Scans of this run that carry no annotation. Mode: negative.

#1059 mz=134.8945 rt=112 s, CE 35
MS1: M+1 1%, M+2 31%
<pre>
134.894;100
99.925;39
59.013;4
80.918;3
71.882;3
101.957;2
</pre>

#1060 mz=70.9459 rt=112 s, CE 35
<pre>
71.350;100
</pre>

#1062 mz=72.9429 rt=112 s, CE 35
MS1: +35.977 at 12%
<pre>
54.011;100
60.272;83
59.260;80
63.588;75
</pre>

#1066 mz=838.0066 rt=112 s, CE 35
<pre>
140.975;100
142.972;99
70.946;96
87.972;92
89.969;66
462.989;55
409.984;50
123.949;47
195.975;47
72.943;46
125.946;45
301.982;42
435.488;36
144.969;35
438.484;35
436.488;34
355.983;33
354.985;32
410.985;32
464.987;31
356.983;31
303.979;31
408.988;28
197.972;27
481.323;26
479.992;25
445.320;25
445.986;23
411.984;23
461.991;22
437.484;22
246.982;21
193.979;21
443.985;20
499.230;20
428.315;20
</pre>

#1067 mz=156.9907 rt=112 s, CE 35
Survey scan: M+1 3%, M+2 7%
<pre>
59.013;100
</pre>

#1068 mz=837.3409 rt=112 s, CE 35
<pre>
142.973;100
140.975;77
70.946;74
87.972;67
193.978;61
89.969;60
462.990;58
195.976;58
123.949;58
72.943;52
125.946;48
355.985;30
144.970;30
481.989;29
409.985;27
426.987;27
407.989;26
301.983;25
354.985;22
463.653;22
437.488;20
435.493;19
436.488;19
411.985;18
499.656;18
445.321;18
248.979;18
460.992;17
446.654;16
72.945;16
356.982;16
197.973;16
464.932;16
480.659;15
374.351;14
290.758;14
</pre>

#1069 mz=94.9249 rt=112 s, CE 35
<pre>
59.013;100
94.924;67
53.001;67
</pre>

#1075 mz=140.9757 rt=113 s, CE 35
<pre>
59.013;100
70.946;22
66.941;6
87.870;5
</pre>

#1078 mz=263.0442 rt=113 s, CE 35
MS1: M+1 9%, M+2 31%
<pre>
50.952;100
179.883;91
66.016;90
53.014;83
</pre>

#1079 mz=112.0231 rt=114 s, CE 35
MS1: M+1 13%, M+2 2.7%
<pre>
112.023;100
58.183;34
51.351;33
50.116;32
64.390;31
71.369;30
101.013;29
101.168;28
</pre>

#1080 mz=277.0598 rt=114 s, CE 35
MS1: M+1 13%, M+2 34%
<pre>
191.502;100
153.942;91
72.943;85
55.834;83
64.200;83
59.259;80
238.680;80
126.879;75
</pre>

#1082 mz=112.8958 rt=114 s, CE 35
<pre>
68.995;100
71.294;33
112.897;28
83.281;27
53.532;26
51.216;25
50.096;24
</pre>

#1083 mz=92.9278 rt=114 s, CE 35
<pre>
92.928;100
59.013;64
65.014;52
51.974;48
</pre>

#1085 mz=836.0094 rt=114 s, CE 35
<pre>
140.976;100
70.946;78
142.972;73
87.972;68
195.976;60
89.969;55
123.949;51
301.982;48
125.946;41
193.978;39
407.988;38
72.943;36
462.988;34
444.656;32
460.990;32
409.988;29
426.322;28
498.323;28
355.984;28
354.985;27
356.984;26
408.987;25
426.987;24
516.659;24
480.658;23
427.652;22
461.657;22
732.026;20
303.977;20
375.977;20
248.979;20
447.966;20
197.974;20
144.969;19
479.107;19
830.129;18
</pre>

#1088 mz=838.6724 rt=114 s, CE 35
<pre>
140.975;100
142.972;99
70.946;95
87.972;82
72.943;74
89.969;60
462.988;48
125.946;47
123.949;44
445.320;40
195.975;39
409.985;37
464.986;37
436.488;33
197.973;32
410.984;32
355.983;31
463.657;29
356.983;29
481.324;28
445.984;27
373.164;26
443.992;23
408.986;23
435.489;23
193.979;23
335.945;22
694.023;22
438.485;20
285.175;20
250.976;19
411.484;19
79.090;18
339.014;18
482.981;18
82.083;18
</pre>

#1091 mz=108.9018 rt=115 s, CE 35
<pre>
108.901;100
70.230;20
98.939;16
53.108;16
86.362;15
79.621;15
52.933;15
57.281;15
</pre>

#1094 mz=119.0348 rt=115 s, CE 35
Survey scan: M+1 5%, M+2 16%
<pre>
59.014;100
</pre>

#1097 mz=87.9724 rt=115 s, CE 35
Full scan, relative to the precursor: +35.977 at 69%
<pre>
58.310;100
58.349;89
63.750;87
</pre>

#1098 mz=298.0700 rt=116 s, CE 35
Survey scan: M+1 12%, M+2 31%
<pre>
292.034;100
74.049;99
60.914;99
204.028;97
168.823;95
</pre>

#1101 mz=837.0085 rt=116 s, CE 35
<pre>
70.946;100
87.972;92
142.972;87
140.975;71
72.943;62
462.988;49
123.949;47
125.946;42
193.979;38
408.985;37
354.985;35
195.975;35
407.988;33
355.983;31
89.969;31
409.985;30
435.489;29
301.981;28
434.489;25
445.321;25
463.654;25
436.487;24
479.992;22
463.987;22
144.969;22
356.983;21
497.660;19
464.988;19
461.991;19
444.653;19
460.990;16
410.985;16
246.982;15
248.979;15
479.323;15
460.322;14
</pre>

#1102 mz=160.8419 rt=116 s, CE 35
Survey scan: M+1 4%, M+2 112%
<pre>
160.842;100
71.013;94
99.008;92
59.013;18
</pre>

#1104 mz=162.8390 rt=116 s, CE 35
<pre>
162.838;100
69.106;26
94.974;24
61.811;23
86.337;23
135.415;22
52.150;22
51.823;22
56.775;22
154.559;21
151.087;21
52.452;21
79.498;21
65.489;21
83.182;20
101.561;19
</pre>

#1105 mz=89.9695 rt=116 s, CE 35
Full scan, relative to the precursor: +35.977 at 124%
<pre>
53.425;100
68.635;93
71.398;91
68.600;87
66.522;83
57.232;80
60.894;79
73.293;76
</pre>

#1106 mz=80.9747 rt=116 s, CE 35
<pre>
56.903;100
66.439;87
54.944;86
63.822;85
</pre>

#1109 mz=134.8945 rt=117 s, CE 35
<pre>
134.894;100
99.925;44
59.013;6
</pre>

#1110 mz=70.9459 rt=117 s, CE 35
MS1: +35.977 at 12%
<pre>
52.487;100
65.135;97
68.547;86
</pre>

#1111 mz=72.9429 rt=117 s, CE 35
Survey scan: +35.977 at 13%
<pre>
65.353;100
60.066;97
66.679;84
</pre>

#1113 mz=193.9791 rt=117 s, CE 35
<pre>
70.946;100
87.972;27
50.935;7
182.016;7
100.114;6
53.002;6
</pre>

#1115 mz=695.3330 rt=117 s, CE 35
<pre>
142.972;100
140.975;93
70.946;62
87.972;60
195.975;49
193.979;49
89.969;40
72.943;37
123.949;35
125.946;35
356.982;33
303.980;29
248.979;29
462.990;27
463.987;27
301.982;25
197.973;25
489.491;25
517.989;20
144.969;20
127.943;19
410.984;18
490.489;16
357.981;15
437.487;14
250.977;14
409.985;14
435.489;14
617.231;13
246.982;13
579.571;12
407.989;12
468.790;12
91.966;12
461.990;12
492.485;12
</pre>

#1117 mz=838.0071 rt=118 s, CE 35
<pre>
140.975;100
70.946;95
142.972;94
87.972;93
72.943;82
123.949;66
125.946;65
195.976;61
462.989;55
89.969;50
197.973;46
356.983;46
193.979;37
408.987;36
409.986;33
444.655;32
355.984;31
436.487;31
464.986;30
357.981;30
445.988;26
144.969;26
301.982;25
427.652;24
407.988;23
480.656;23
461.990;22
248.979;22
463.653;22
446.654;22
464.321;21
489.489;20
617.228;20
482.656;20
499.657;19
445.320;19
</pre>

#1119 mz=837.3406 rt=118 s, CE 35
<pre>
142.972;100
140.975;83
70.946;79
87.972;65
72.943;58
462.987;57
89.969;57
409.986;42
123.949;42
195.975;39
355.984;39
193.979;38
464.320;34
407.987;34
480.655;33
144.969;31
125.946;29
464.987;27
303.979;27
463.986;25
356.982;24
301.982;24
481.322;24
354.985;23
408.986;22
481.987;21
498.321;20
444.657;18
437.484;17
427.654;16
461.989;15
106.922;15
411.983;15
808.365;15
296.317;14
248.979;14
</pre>

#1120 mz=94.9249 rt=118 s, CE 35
<pre>
94.925;100
63.870;57
52.669;55
79.957;55
53.631;53
86.333;51
93.336;50
75.571;49
</pre>

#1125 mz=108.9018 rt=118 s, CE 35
<pre>
108.902;100
78.062;21
68.075;19
60.444;19
56.178;17
</pre>

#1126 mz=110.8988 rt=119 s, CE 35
<pre>
110.899;100
67.030;28
80.893;25
98.023;24
</pre>

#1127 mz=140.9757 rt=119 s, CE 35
<pre>
59.014;100
70.946;43
66.946;7
123.083;7
88.874;7
</pre>

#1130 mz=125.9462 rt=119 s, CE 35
<pre>
68.995;100
105.931;85
66.785;68
70.252;68
119.413;68
68.181;66
72.826;65
111.923;63
50.265;60
</pre>

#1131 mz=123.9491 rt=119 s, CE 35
<pre>
120.321;100
54.923;96
84.065;88
51.065;87
</pre>

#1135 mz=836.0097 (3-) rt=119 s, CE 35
<pre>
498.324;100
140.975;71
87.972;66
515.991;65
70.946;55
329.482;42
497.658;41
489.490;39
142.972;36
382.485;35
488.491;34
328.484;33
515.327;33
461.990;33
498.991;33
193.979;33
460.991;33
462.990;32
496.992;32
123.949;32
383.483;32
195.975;32
409.986;31
355.984;29
354.985;29
480.655;28
381.487;26
463.988;26
356.981;26
327.485;25
72.943;24
541.494;24
490.490;23
125.945;23
434.490;22
514.995;22
</pre>

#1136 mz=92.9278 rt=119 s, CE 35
<pre>
83.280;100
85.753;98
86.776;98
65.014;95
54.764;95
76.090;94
53.824;94
51.100;89
54.480;83
74.829;81
</pre>

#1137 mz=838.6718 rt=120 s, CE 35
<pre>
142.973;100
70.946;96
140.975;67
72.943;59
87.972;58
195.975;55
89.969;53
462.989;49
123.949;48
125.946;38
464.987;35
409.986;33
193.978;30
144.969;27
301.983;27
303.979;25
356.983;24
197.973;23
248.979;22
481.322;22
436.488;21
463.986;20
108.920;20
355.985;18
127.943;18
304.978;17
481.986;17
250.977;16
490.489;14
461.991;14
428.985;14
447.318;14
464.322;14
325.212;13
437.485;13
491.491;13
</pre>

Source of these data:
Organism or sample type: Vibrio cholerae
Mass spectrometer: Thermo Fusion Orbitrap
Study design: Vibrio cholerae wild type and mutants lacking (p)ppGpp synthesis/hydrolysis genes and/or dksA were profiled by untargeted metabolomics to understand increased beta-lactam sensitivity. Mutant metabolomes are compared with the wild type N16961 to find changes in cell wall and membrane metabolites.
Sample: method: hilic neg; material: bacterial cells; strain: N16961 background; factor: mutanat; sample source: Bacterial origin
Study: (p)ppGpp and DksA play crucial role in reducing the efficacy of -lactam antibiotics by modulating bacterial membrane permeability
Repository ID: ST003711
